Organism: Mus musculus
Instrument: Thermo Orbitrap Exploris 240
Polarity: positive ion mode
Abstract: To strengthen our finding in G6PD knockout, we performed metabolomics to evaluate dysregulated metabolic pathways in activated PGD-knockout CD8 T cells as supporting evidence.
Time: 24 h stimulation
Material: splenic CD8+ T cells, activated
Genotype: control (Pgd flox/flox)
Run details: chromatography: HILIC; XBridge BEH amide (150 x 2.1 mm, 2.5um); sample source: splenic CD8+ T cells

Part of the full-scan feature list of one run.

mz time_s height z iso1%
390.105 693 1.5e5 - -
237.005 693 1.2e5 - -
263.073 695 9.6e4 - -
368.166 695 5.5e4 1 19
232.011 695 4.5e4 - -
413.083 695 4.4e4 1 11
407.075 696 8.1e4 1 12
323.077 699 5.2e5 1 6
339.050 699 6.1e4 - -
277.089 699 5.0e4 - -
133.086 700 2.2e5 - -
327.201 700 1.8e5 1 10
202.069 700 1.4e5 - -
221.017 700 8.3e4 - -
385.003 700 4.7e4 - -
177.062 702 6.2e5 1 2
221.026 702 4.5e5 1 2
134.056 702 1.0e5 - -
419.062 702 7.7e4 - -
358.071 702 6.5e4 - -
215.017 702 4.9e4 - -
139.011 702 4.3e4 - -
144.982 704 6.2e5 - -
160.034 704 3.2e5 - -
154.026 704 8.3e4 - -
202.069 705 2.2e5 - -
297.080 705 7.8e4 1 8
200.027 709 5.0e4 - -
314.084 709 3.9e4 - -
274.092 711 4.7e4 - -
128.071 713 3.1e5 1 3
128.953 713 2.2e5 - -
132.102 715 5.9e5 - -
151.096 717 6.0e5 - -
139.123 717 4.1e5 - -
195.126 719 8.6e4 - -
304.059 719 6.3e4 - -
139.123 723 5.7e5 1 4
141.138 723 9.4e4 - -
168.946 725 5.9e4 - -
242.972 725 4.2e4 - -
146.980 727 4.2e5 - -
217.105 727 3.5e5 - -
245.106 727 7.2e4 - -
234.917 727 4.5e4 - -
128.953 729 3.3e5 - -
173.078 729 1.6e5 1 4
130.086 729 1.0e5 - -
144.927 729 7.2e4 - -
194.117 729 3.9e4 - -
133.086 731 2.2e5 - -
202.078 736 4.7e5 - -
186.008 736 8.9e4 - -
233.915 738 2.1e5 - -
149.013 738 4.5e4 - -
139.123 740 5.1e5 - -
143.081 742 9.6e4 - -
274.092 742 6.9e4 - -
332.095 742 6.8e4 1 10
132.065 744 3.0e5 - -
133.086 744 2.3e5 - -
229.096 744 2.0e5 - -
149.023 744 8.7e4 - -
153.991 746 2.7e5 - -
284.992 746 9.1e4 - -
184.979 746 4.7e4 - -
361.139 746 4.4e4 1 17
293.999 748 9.2e4 - -
235.078 748 7.2e4 - -
132.009 748 5.7e4 - -
315.981 748 4.8e4 - -
301.942 748 4.6e4 - -
162.998 749 2.0e5 - -
122.081 749 1.9e5 - -
303.006 749 5.2e4 - -
297.057 751 4.1e5 1 6
189.123 751 1.4e5 - -
146.081 751 1.3e5 - -
319.039 751 1.2e5 - -
263.010 751 7.6e4 - -
239.001 751 7.2e4 - -
203.138 751 4.7e4 - -
151.096 752 6.5e5 - -
281.048 752 1.5e5 - -
182.092 752 1.2e5 - -
263.037 752 4.6e4 - -
316.038 752 4.5e4 - -
154.047 754 6.2e5 - -
242.077 754 6.2e5 1 7
287.110 754 8.0e4 - -
264.059 754 4.5e4 - -
133.080 755 6.0e5 - -
170.021 755 1.2e5 - -
285.049 755 6.7e4 - -
133.069 756 6.9e5 - -
206.138 756 1.1e5 - -
287.081 756 5.8e4 - -
310.113 756 4.3e4 - -
196.097 758 3.1e5 1 7
235.014 758 4.1e4 - -
